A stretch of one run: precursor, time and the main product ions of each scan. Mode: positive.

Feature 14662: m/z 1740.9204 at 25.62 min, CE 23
mass/charge	Intensity
163.8031	81
218.8179	95
298.6414	94
363.6213	96
372.4896	91
387.5640	88
492.1639	100

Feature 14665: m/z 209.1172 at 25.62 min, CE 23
mass/charge	Intensity
135.0805	70
209.1175	100

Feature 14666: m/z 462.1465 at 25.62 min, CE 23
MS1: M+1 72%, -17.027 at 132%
mass/charge	Intensity
52.2026	71
102.0854	73
103.6401	100
124.2220	86
128.5307	78
212.2794	77
215.8237	83
305.6913	94

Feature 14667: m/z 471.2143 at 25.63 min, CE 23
mass/charge	Intensity
71.9850	15
346.1035	16
359.1602	15
426.4606	16
471.2137	100

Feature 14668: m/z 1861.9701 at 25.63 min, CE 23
mass/charge	Intensity
158.6238	100
249.2245	96
295.8026	87
327.3217	87
341.1140	85
421.5002	91
791.3285	98
796.3190	96
999.6334	98

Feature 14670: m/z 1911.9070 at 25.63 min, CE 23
mass/charge	Intensity
175.5360	83
189.4965	80
210.5629	86
406.1308	91
468.8280	82
505.5836	78
564.4077	85
613.3493	78
886.7652	87
1123.5286	87
1185.2889	90
1206.7013	99
1615.7983	100

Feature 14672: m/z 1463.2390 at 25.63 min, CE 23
mass/charge	Intensity
158.9940	83
183.7774	88
195.9480	89
299.3691	100
473.4522	85
1306.1584	97

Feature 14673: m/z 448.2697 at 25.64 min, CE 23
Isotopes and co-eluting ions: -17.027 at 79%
mass/charge	Intensity
96.1191	82
100.0835	85
115.0907	95
136.8868	88
240.7462	92
240.9742	95
302.0961	96
304.6734	100

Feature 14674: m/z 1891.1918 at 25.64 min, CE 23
mass/charge	Intensity
167.3896	80
169.7645	79
176.9724	86
207.0785	87
215.3949	95
219.8911	86
297.7823	85
435.5851	88
476.5520	98
560.0757	84
1650.8904	100

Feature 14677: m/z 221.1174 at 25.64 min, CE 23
mass/charge	Intensity
81.0820	6
88.9783	6
90.9767	34
140.1302	7
193.9087	6
221.1170	100

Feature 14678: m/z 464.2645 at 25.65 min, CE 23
mass/charge	Intensity
51.0602	91
56.9306	90
68.9477	94
121.9963	90
283.1141	95
286.2827	97
344.8500	100
420.6808	97

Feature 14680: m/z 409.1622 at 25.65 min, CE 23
mass/charge	Intensity
55.8966	23
169.8631	23
318.7934	42
400.9564	27
409.1625	100

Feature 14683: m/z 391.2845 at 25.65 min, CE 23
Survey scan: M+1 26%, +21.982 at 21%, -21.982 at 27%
mass/charge	Intensity
59.2127	91
87.1673	85
108.5882	85
115.6700	98
160.8320	100
173.7314	79
175.5019	81
193.6945	78
202.5610	92
220.0338	82
385.8450	93

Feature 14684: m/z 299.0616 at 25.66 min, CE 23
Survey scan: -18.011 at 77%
mass/charge	Intensity
77.0223	42
125.8680	39
141.8567	36
162.0159	39
198.1097	42
202.0657	100
225.1275	43
249.2847	45
282.1898	40
299.0629	97

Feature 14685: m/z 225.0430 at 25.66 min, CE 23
mass/charge	Intensity
51.8983	29
101.8995	28
111.9926	30
152.1682	25
174.9234	30
202.0656	58
225.0435	100

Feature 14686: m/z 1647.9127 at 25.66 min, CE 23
mass/charge	Intensity
166.5380	72
175.3401	79
212.4084	77
229.1224	80
252.9995	75
261.7788	74
267.7821	72
321.3721	75
358.2202	71
375.9258	92
378.9306	68
398.7971	89
490.8913	86
601.2900	73
916.8041	75
1451.8093	100

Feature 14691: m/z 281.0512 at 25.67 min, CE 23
mass/charge	Intensity
186.0970	73
227.1320	63
242.1020	73
278.7798	63
281.0516	100

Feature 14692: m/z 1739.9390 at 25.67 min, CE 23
mass/charge	Intensity
172.8303	79
183.2088	77
202.6600	81
329.8831	79
410.3792	84
482.7020	74
835.0783	78
988.7337	86
1083.5616	79
1133.0829	78
1350.8856	100

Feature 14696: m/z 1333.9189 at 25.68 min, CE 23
mass/charge	Intensity
189.1222	54
202.0656	100
299.2528	46
394.8582	46
458.2352	48
638.7115	52
685.8239	45
904.5226	51

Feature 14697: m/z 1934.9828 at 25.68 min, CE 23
mass/charge	Intensity
166.2968	80
172.9099	95
248.0480	81
342.1953	100
462.0761	86
510.6052	92
545.6463	83
621.7905	97

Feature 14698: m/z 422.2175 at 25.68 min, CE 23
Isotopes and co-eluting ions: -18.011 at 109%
mass/charge	Intensity
55.0189	70
170.2033	78
178.2117	100
393.1489	76

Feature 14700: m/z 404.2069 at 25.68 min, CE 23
mass/charge	Intensity
50.9485	90
82.0409	90
162.8271	94
215.1664	100
237.8154	88
258.9317	86
262.9854	93
297.7820	89
328.2958	96
371.8322	95

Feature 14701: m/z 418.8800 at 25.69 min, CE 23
mass/charge	Intensity
168.1905	100
198.8502	96
357.0292	90
388.8051	100

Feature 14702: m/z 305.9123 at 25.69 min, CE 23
mass/charge	Intensity
50.9776	76
61.0809	69
199.0146	74
243.0631	100

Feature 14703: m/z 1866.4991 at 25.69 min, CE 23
mass/charge	Intensity
266.1468	100
280.6896	73
486.1581	81
502.3427	75
921.1220	90
1557.2894	85

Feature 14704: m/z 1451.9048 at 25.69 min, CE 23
mass/charge	Intensity
347.0602	80
570.4841	89
602.0146	97
627.1008	91
774.2725	83
838.0147	100
1039.5112	100

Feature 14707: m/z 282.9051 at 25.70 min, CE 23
mass/charge	Intensity
67.0312	99
70.9781	89
128.1271	99
132.9774	98
177.1301	100
195.1775	90

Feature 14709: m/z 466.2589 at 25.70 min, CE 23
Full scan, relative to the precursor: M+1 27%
mass/charge	Intensity
96.9024	97
128.1292	98
146.8687	96
196.2284	92
331.1413	100

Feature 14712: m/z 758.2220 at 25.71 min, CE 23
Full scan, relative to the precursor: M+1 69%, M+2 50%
mass/charge	Intensity
107.9073	5
118.9980	4
149.0451	12
151.9741	4
167.0552	6
221.0849	13
225.0429	11
239.0951	19
281.0513	30
295.1039	7
299.0617	100
341.0192	13
355.0704	42
359.0297	38
415.0381	43
429.0887	67
503.1073	63
758.2229	7

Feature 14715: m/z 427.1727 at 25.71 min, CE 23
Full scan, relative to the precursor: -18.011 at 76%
mass/charge	Intensity
51.0380	16
97.0356	18
112.0922	20
192.9625	19
223.0774	19
427.1725	100

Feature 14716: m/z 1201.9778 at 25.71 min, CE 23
mass/charge	Intensity
261.9832	82
275.9955	89
379.0227	80
491.9463	95
639.2639	92
948.2842	95
965.3523	87
1097.0070	100

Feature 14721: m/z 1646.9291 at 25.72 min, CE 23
mass/charge	Intensity
249.0034	79
253.4227	73
360.4148	93
387.0839	75
483.3183	100
486.7159	86
793.6817	87
1319.2372	80

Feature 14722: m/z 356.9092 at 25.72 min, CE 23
mass/charge	Intensity
113.0449	77
254.2169	81
274.1656	80
317.9814	100

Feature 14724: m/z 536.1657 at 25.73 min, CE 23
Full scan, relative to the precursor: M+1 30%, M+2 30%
mass/charge	Intensity
112.1205	24
136.0235	30
147.8352	25
167.0561	26
281.0513	24
299.0619	100
353.9846	28
493.0202	28
503.1082	41

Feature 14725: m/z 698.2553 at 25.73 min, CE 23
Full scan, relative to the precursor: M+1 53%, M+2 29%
mass/charge	Intensity
144.1480	38
164.8642	48
182.8159	45
188.7758	43
210.0016	41
221.0842	93
239.0947	100
295.1030	90
314.9993	44
369.1219	96
394.9979	44
395.4680	48

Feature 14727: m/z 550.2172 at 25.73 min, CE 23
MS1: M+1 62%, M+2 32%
mass/charge	Intensity
92.9997	100
157.8737	92
178.8818	91
213.8834	94

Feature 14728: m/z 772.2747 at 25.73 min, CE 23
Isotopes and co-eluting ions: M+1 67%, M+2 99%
mass/charge	Intensity
166.0104	90
205.8067	71
343.8302	77
379.7646	80
406.4244	74
419.3693	81
656.4352	100
681.6368	90

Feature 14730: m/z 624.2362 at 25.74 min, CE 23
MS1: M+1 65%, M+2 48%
mass/charge	Intensity
106.1104	65
126.8308	65
210.1974	61
246.7593	58
295.1038	100
295.1279	70

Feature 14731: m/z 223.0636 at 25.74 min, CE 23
mass/charge	Intensity
61.2901	17
64.1143	13
73.8047	17
102.9706	15
108.2832	15
108.8019	13
119.3511	13
121.6288	15
124.6161	15
139.2959	14
153.7535	15
223.0634	100

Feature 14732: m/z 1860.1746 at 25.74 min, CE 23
mass/charge	Intensity
150.2230	95
181.7992	76
244.4294	73
258.1305	87
325.5796	75
358.8675	85
441.4667	82
847.9160	84
1000.7723	100
1698.8436	91
1742.6715	89

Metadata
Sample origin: Homo sapiens
Acquired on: Thermo Orbitrap Exploris 240
Time: 72 hours post infection
Material: cultured fibroblast cells
Strain: HFF-hTERT fibroblasts
Treatment: HCMV infection (TB40/E-GFP)
Sample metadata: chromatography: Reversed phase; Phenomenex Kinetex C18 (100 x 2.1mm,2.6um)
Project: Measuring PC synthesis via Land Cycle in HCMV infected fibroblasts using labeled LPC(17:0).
